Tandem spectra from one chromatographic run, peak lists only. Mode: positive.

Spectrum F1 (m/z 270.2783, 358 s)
30-100%	270.278
0-10%	93.073, 95.094, 165.956, 186.185, 213.114, 221.029, 226.013, 239.142, 248.876, 255.103, 257.052

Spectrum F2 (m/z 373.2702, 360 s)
30-100%	373.269
10-30%	315.262, 347.214, 371.214
0-10%	177.167, 187.044, 220.934, 226.953, 236.150, 281.171, 301.213, 316.257, 329.182, 332.193, 334.719, 371.259

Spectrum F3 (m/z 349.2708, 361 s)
30-100%	349.269
10-30%	347.256
0-10%	120.083, 135.115, 166.069, 185.095, 205.076, 207.176, 213.047, 215.021, 240.125, 275.166, 305.248, 306.267, 318.235, 326.723, 346.284, 347.744

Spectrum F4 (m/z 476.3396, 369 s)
30-100%	324.218, 324.720, 333.227
10-30%	167.086, 172.102, 181.105, 224.105, 315.166, 325.221, 333.728, 344.737
0-10%	176.096, 325.725, 333.179, 336.229, 342.241, 395.224, 474.244

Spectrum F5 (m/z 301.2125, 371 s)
30-100%	301.214
10-30%	175.149, 181.104, 259.200
0-10%	105.069, 149.098, 155.109, 173.135, 174.137, 190.167, 204.146, 215.174, 239.075, 246.877, 253.214, 273.147, 279.197, 284.073

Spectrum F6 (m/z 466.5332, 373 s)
30-100%	466.535
0-10%	165.124, 171.995, 174.097, 198.100, 214.252, 226.952, 242.290, 251.098, 312.222, 312.662, 328.241, 330.242, 334.247, 393.213, 409.218, 450.319, 463.306

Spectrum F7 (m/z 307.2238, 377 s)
30-100%	305.246, 307.224
10-30%	259.204
0-10%	107.085, 121.102, 133.100, 135.116, 149.132, 161.135, 163.149, 175.145, 177.124, 241.192, 245.187, 249.183, 260.210, 287.238, 305.170

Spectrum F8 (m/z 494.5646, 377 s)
30-100%	494.564
10-30%	492.544
0-10%	105.075, 109.099, 158.963, 205.159, 220.936, 226.952, 242.285, 288.159, 288.918, 289.928, 290.919, 307.219, 362.863, 362.918, 400.845, 493.026

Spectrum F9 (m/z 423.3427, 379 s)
30-100%	423.346
10-30%	288.914
0-10%	158.957, 192.979, 220.934, 285.241, 327.228, 348.265, 357.183, 373.222, 380.136, 381.247, 403.216, 405.357

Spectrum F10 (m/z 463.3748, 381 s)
30-100%	137.058, 151.073, 163.107, 177.089, 178.095, 179.105, 186.105, 203.109, 235.241, 291.097, 320.246, 445.371, 446.383
10-30%	121.100, 158.890, 165.057, 213.095, 289.303

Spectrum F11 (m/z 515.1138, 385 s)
30-100%	437.130, 438.132, 439.128
10-30%	182.948, 277.182, 440.132
0-10%	175.107, 189.089, 203.038, 215.101, 234.118, 305.172, 310.883, 313.200, 402.222, 420.018, 431.174, 513.317

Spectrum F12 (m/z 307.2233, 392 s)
30-100%	307.224
10-30%	305.248
0-10%	111.113, 135.084, 135.111, 143.087, 147.114, 151.009, 151.149, 173.129, 175.152, 200.869, 218.865, 238.051, 238.908, 261.118, 289.222, 305.172

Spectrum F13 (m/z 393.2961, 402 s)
30-100%	315.230, 393.297
10-30%	333.274
0-10%	109.103, 177.032, 219.980, 270.113, 271.078, 284.301, 307.234, 312.194, 316.233, 330.230, 349.168, 355.275, 371.233, 391.206, 391.285

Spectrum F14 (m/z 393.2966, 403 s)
30-100%	315.228, 393.296
10-30%	316.231, 333.275
0-10%	101.000, 103.004, 149.023, 213.021, 217.026, 244.017, 317.104, 320.255, 322.346, 349.168, 352.179, 352.803, 391.217, 391.282

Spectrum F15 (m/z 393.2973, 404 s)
30-100%	315.228, 393.296
10-30%	316.231
0-10%	101.004, 124.963, 166.084, 177.161, 178.010, 203.017, 238.284, 312.191, 315.174, 331.265, 350.191, 354.892, 391.216, 391.280

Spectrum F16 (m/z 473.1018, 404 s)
30-100%	471.106, 473.099
10-30%	172.114, 173.114, 471.324
0-10%	116.054, 117.064, 128.151, 206.152, 256.997, 284.028, 286.036, 288.132, 302.188, 325.221, 347.180, 388.846, 471.220

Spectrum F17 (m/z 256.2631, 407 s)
30-100%	256.263
0-10%	109.099, 110.105, 123.127, 149.102, 152.067, 159.060, 159.982, 162.962, 189.157, 190.185, 223.069, 231.054, 237.197, 238.250, 240.263, 243.057, 253.107

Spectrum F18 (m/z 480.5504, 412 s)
30-100%	480.550
0-10%	170.094, 198.119, 217.037, 228.262, 256.305, 267.130, 275.985, 301.178, 308.231, 308.885, 359.326, 403.279, 427.008, 441.129, 475.506, 478.131, 478.227

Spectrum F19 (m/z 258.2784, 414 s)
30-100%	256.264, 258.279
0-10%	110.108, 111.119, 119.089, 141.981, 161.970, 178.988, 188.088, 207.188, 214.115, 215.176, 233.071, 234.026, 234.993, 240.264, 241.140, 256.099

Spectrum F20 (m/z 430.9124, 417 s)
30-100%	226.951
10-30%	158.965
0-10%	152.999, 189.091, 195.169, 227.948, 228.078, 252.882, 314.853, 332.232, 362.925, 363.287, 393.214, 395.068, 428.229, 428.306, 429.190, 429.240

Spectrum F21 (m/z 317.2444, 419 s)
30-100%	317.243
10-30%	315.223
0-10%	123.083, 176.079, 179.905, 233.895, 245.078, 278.912, 281.237, 287.247, 315.195

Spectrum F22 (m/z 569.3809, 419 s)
30-100%	226.950, 569.378
10-30%	158.963, 168.982, 208.203, 277.087, 294.934, 341.228, 362.925, 524.504
0-10%	137.133, 224.041, 347.213, 363.920, 376.202, 426.066, 434.895, 548.524

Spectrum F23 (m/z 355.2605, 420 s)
30-100%	355.260
0-10%	103.026, 119.082, 133.103, 151.112, 171.139, 181.129, 187.120, 190.171, 212.211, 225.124, 235.185, 267.212, 288.916, 295.249, 331.308, 339.264, 353.183

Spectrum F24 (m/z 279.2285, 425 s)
30-100%	277.179
10-30%	279.231
0-10%	125.094, 151.151, 162.945, 163.145, 189.007, 199.121, 205.199, 237.112, 238.051, 247.168, 247.240, 255.049, 263.245, 265.276, 267.190, 277.142

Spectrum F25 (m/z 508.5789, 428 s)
30-100%	508.580
10-30%	171.116, 306.896
0-10%	107.963, 158.955, 256.303, 257.244, 284.341, 285.295, 303.897, 355.185, 371.214, 377.858, 383.212, 389.825, 420.107, 453.406, 493.504

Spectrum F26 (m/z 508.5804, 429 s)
30-100%	508.579
10-30%	226.949, 505.329
0-10%	158.964, 174.943, 202.115, 216.938, 266.276, 303.828, 306.893, 308.889, 335.219, 362.928, 393.129, 400.862, 415.790, 440.138, 442.876

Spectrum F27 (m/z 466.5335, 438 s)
30-100%	466.535
0-10%	116.054, 226.942, 242.279, 243.294, 270.322, 302.238, 302.300, 329.238, 330.668, 351.030, 398.244, 409.359, 449.208, 449.331, 463.310, 463.884, 464.360

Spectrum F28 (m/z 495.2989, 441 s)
30-100%	495.301
0-10%	158.968, 226.952, 270.315, 362.926, 413.266, 414.268, 492.554, 493.551

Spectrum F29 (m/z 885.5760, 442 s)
30-100%	413.264, 495.299, 496.303
10-30%	414.265, 494.564
0-10%	301.135, 362.933, 495.564, 497.305, 885.575

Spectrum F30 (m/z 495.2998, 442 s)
30-100%	495.300
0-10%	158.964, 226.952, 240.860, 242.279, 270.311, 302.155, 325.783, 351.004, 363.785, 369.146, 413.267, 414.273, 415.275, 430.911, 453.513, 492.542, 493.555

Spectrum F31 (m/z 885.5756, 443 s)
30-100%	413.267, 494.566, 495.300, 496.301
10-30%	414.270, 495.567
0-10%	226.953, 415.268, 496.559, 497.310, 536.324, 537.339, 883.562, 885.571

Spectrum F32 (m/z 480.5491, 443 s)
30-100%	413.266, 480.550
10-30%	414.273, 415.279
0-10%	187.048, 189.019, 201.128, 226.946, 256.298, 301.139, 302.161, 368.053, 379.291, 412.777, 431.277, 441.129, 454.289, 472.670

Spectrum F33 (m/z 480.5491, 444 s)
30-100%	413.266, 480.550
10-30%	414.269
0-10%	186.226, 249.181, 415.278, 421.303, 441.125, 444.823

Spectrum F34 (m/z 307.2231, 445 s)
30-100%	305.161, 307.224
10-30%	245.230, 305.250
0-10%	107.088, 109.102, 115.967, 133.106, 143.103, 151.076, 165.134, 175.160, 195.133, 239.928, 241.116, 263.206, 263.236, 267.121

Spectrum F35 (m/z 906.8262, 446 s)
30-100%	226.950
10-30%	132.989, 273.150, 326.228, 330.216, 362.928, 378.946, 413.266, 519.274, 634.877, 635.853, 702.865, 770.848, 838.821
0-10%	158.966, 520.799, 700.047, 780.493

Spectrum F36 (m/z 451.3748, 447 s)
30-100%	451.377
10-30%	413.267
0-10%	166.126, 177.043, 178.987, 189.991, 191.106, 252.865, 259.021, 268.852, 414.268, 434.470, 448.357

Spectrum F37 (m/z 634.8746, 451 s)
30-100%	158.962, 226.950, 362.923, 430.913, 498.906
10-30%	294.941, 431.914, 499.898, 566.888, 569.375, 632.419, 632.479
0-10%	90.975, 226.755, 227.955, 295.883, 477.358, 533.404

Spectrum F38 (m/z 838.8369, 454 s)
30-100%	226.950, 362.926
10-30%	227.952, 275.177, 368.199, 429.902, 430.909, 505.774, 532.363, 566.889, 570.928, 634.885, 702.871, 704.874, 795.876, 835.585
0-10%	301.211, 750.265

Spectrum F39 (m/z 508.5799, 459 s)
30-100%	508.582
0-10%	90.979, 121.100, 151.105, 158.965, 159.121, 189.002, 226.949, 270.318, 306.887, 359.822, 388.848, 397.245, 451.791, 470.427, 471.796, 491.857, 506.560

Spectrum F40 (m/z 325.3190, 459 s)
30-100%	284.297
10-30%	243.894, 285.296
0-10%	97.098, 158.971, 186.216, 258.968, 284.207, 323.176

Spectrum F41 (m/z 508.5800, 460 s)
30-100%	508.579
0-10%	226.948, 227.958, 256.299, 306.895, 327.198, 371.161, 373.217, 393.302, 425.997, 441.299, 447.348, 448.372, 453.774, 463.381, 467.869, 505.535, 506.559

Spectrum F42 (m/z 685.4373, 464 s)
30-100%	221.115, 226.950, 233.113, 247.130, 273.145, 685.435
10-30%	158.962, 209.118, 222.117, 243.940, 248.136, 293.138, 309.112, 313.177, 331.214, 341.210, 359.219, 683.444

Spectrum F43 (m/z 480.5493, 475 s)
30-100%	480.551
10-30%	441.297
0-10%	158.964, 188.103, 226.948, 227.941, 254.297, 307.220, 320.869, 327.268, 331.270, 403.289, 413.260, 434.989, 439.137, 442.304, 477.280, 478.284

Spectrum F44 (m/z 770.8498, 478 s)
30-100%	226.950, 498.901
10-30%	158.963, 218.919, 362.924, 430.916, 566.891, 567.900, 593.814, 634.874, 647.522
0-10%	176.043, 277.145, 320.866, 331.230, 362.860, 366.170, 768.486

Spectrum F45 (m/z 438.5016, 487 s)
30-100%	438.501
0-10%	226.951, 232.124, 242.280, 243.939, 252.869, 260.882, 285.304, 287.085, 287.237, 287.305, 322.313, 337.934, 371.162, 407.214, 410.167, 436.279, 436.428

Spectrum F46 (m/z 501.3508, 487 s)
30-100%	226.949, 501.349
10-30%	158.963, 227.952, 228.955
0-10%	106.950, 174.956, 184.890, 198.853, 225.976, 287.052, 294.940, 325.803, 407.406, 434.888, 437.160, 443.337, 498.894

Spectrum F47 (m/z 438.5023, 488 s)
30-100%	438.503
0-10%	143.168, 161.138, 185.890, 212.203, 214.252, 301.177, 342.827, 354.271, 360.332, 371.162, 372.192, 373.022, 381.240, 397.907, 400.989, 424.373, 436.674

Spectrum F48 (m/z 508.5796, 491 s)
30-100%	508.580
0-10%	148.904, 158.962, 226.952, 256.295, 270.314, 282.309, 306.896, 308.893, 334.927, 374.885, 414.765, 441.296, 444.869, 465.767, 498.922, 506.531, 506.572

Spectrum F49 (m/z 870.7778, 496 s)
30-100%	226.951
10-30%	128.955, 329.211, 362.928, 430.912, 469.947, 566.884, 867.571
0-10%	156.959, 245.151, 334.294, 378.923, 456.327, 504.816, 534.256, 562.328, 634.872, 702.919

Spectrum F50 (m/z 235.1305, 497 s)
30-100%	235.130
10-30%	233.153
0-10%	122.056, 135.046, 177.053, 187.881, 210.949, 229.035, 233.089, 233.114

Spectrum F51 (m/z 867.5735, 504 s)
30-100%	867.572
10-30%	226.952, 566.886
0-10%	228.954, 295.129, 320.859, 362.927, 379.191, 397.272, 430.909, 447.235, 479.307, 498.902, 531.312, 599.365, 634.869, 702.865, 849.569

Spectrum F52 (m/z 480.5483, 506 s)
30-100%	480.551
10-30%	441.294
0-10%	144.928, 242.934, 270.312, 298.911, 313.165, 343.133, 345.170, 413.270, 416.265, 439.130, 442.139, 442.302, 478.029, 478.285, 478.506, 478.534

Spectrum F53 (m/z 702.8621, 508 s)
30-100%	158.966, 226.951, 430.914
10-30%	362.924, 431.910, 498.903, 499.913, 654.810, 669.941
0-10%	185.134, 228.956, 242.922, 294.935, 295.942, 363.217, 485.350, 532.088, 556.853

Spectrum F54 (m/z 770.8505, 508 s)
30-100%	158.963, 226.952, 362.927, 430.914, 498.899, 566.888
10-30%	634.876
0-10%	158.998, 227.953, 296.981, 334.149, 363.953, 499.900, 500.899, 501.991, 687.559, 687.622, 768.469

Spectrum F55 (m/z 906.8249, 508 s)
30-100%	226.952
10-30%	430.913, 634.872, 702.866, 770.855
0-10%	216.938, 217.939, 227.949, 228.952, 294.938, 362.926, 431.712, 441.298, 494.314, 497.657, 498.906, 566.897, 635.893

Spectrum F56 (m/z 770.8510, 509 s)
30-100%	226.951, 362.926, 430.912, 498.899, 566.891
10-30%	128.948, 158.965, 299.155, 306.149, 431.908, 437.190, 500.901, 634.864, 688.568, 702.860, 727.476
0-10%	577.957, 762.827

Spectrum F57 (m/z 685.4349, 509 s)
30-100%	685.431
10-30%	158.964, 226.952, 275.161, 617.359
0-10%	285.190, 293.137, 319.234, 345.240, 347.218, 443.287, 475.377, 560.823, 566.877, 616.104, 679.959, 683.435, 683.598

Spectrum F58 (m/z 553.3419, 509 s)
30-100%	497.279, 498.279
10-30%	499.288
0-10%	226.177, 226.956, 270.986, 385.158, 402.952, 422.431, 439.749, 441.216, 441.302, 465.528, 497.402, 497.437, 551.361, 551.632, 553.338

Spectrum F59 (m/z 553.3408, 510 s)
30-100%	497.279, 498.283
10-30%	441.215, 499.283
0-10%	158.964, 284.912, 441.266, 442.224, 453.334, 550.569, 551.587, 551.638

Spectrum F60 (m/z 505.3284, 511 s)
30-100%	182.900, 184.895, 197.224, 226.952, 254.277, 256.300, 263.066, 264.075, 321.861, 388.847, 389.862, 446.180, 487.311, 488.547, 498.891, 502.488, 503.319, 503.810

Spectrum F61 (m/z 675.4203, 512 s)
30-100%	675.423
10-30%	121.106, 146.117, 158.962, 226.951, 362.938, 404.915, 430.905, 672.541, 673.590
0-10%	277.118, 284.170, 301.197, 331.211, 397.168, 508.687, 543.789, 630.875

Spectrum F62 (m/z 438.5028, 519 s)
30-100%	438.506
0-10%	184.939, 214.262, 242.279, 300.863, 355.990, 371.170, 371.737, 379.921, 406.221, 423.354, 424.904, 428.221, 428.435, 430.919, 435.363, 435.422, 436.082

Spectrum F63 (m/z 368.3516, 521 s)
30-100%	282.315, 326.338, 368.350
10-30%	252.873, 283.323, 308.327, 327.343
0-10%	184.893, 270.902, 298.306, 301.191, 301.221, 302.203, 307.314, 309.332, 324.369, 328.342, 363.740

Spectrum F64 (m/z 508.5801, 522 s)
30-100%	508.580
0-10%	158.965, 158.985, 198.049, 210.120, 219.177, 226.951, 253.886, 305.247, 320.856, 360.969, 395.226, 441.296, 442.307, 443.299, 469.331, 505.341, 506.555

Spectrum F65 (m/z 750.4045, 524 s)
30-100%	709.380, 710.379
10-30%	158.964, 226.953, 236.143, 711.386, 712.380, 746.850
0-10%	152.083, 200.959, 221.123, 233.123, 320.870, 430.923, 514.415, 583.878, 746.694, 747.869

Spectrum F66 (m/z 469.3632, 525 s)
30-100%	467.654
10-30%	133.019, 172.157, 200.997, 283.059, 318.118, 381.158, 403.471, 466.818, 467.214, 467.265, 467.396, 467.482

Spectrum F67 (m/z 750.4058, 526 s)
30-100%	709.553, 710.557, 711.554
10-30%	227.008, 431.018, 488.517, 494.686, 712.554, 747.039
0-10%	252.941, 465.340, 489.498, 499.026, 554.665, 662.706, 693.515, 748.024, 748.777

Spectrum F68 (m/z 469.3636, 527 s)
30-100%	466.758, 467.765
10-30%	466.714
0-10%	128.960, 172.197, 288.166, 313.346, 331.167, 353.328, 355.423, 369.449, 402.375, 405.139, 414.087, 423.085, 449.103, 466.837, 467.514

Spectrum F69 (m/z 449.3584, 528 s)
30-100%	159.041, 175.025, 179.073, 181.068, 225.251, 228.068, 243.045, 244.058, 386.082, 421.105, 446.463, 447.459, 447.499

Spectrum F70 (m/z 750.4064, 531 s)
30-100%	709.724, 710.728, 711.725
10-30%	712.727
0-10%	227.059, 693.685, 713.728

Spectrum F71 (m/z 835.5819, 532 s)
30-100%	227.060, 567.165
10-30%	159.042, 295.086, 363.105, 431.121, 499.142, 635.187, 703.212
0-10%	295.141, 421.101, 431.467, 432.466, 527.514, 533.112, 682.171, 771.220, 773.235

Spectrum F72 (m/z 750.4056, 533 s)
30-100%	709.722, 710.726, 711.722
10-30%	712.726
0-10%	693.685

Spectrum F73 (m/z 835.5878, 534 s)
30-100%	227.061, 363.099, 567.158
10-30%	159.043, 229.067, 431.119, 635.175, 703.203
0-10%	295.081, 308.926, 389.070, 431.461, 457.061, 499.136, 719.650, 771.227, 798.685, 806.368

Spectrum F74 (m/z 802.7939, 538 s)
30-100%	227.004
10-30%	295.004, 296.013, 301.888, 363.016, 431.017, 499.018, 567.025, 635.030, 734.488
0-10%	140.995, 205.172, 252.934, 320.949, 337.311, 372.267, 682.150, 725.507

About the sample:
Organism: Cyanobacteria
Mass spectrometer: maXis
Preparation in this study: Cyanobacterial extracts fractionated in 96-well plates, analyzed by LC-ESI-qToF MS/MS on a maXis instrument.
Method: LC-ESI-qToF MS/MS, maXis
Title: Cyanobacteria
MassIVE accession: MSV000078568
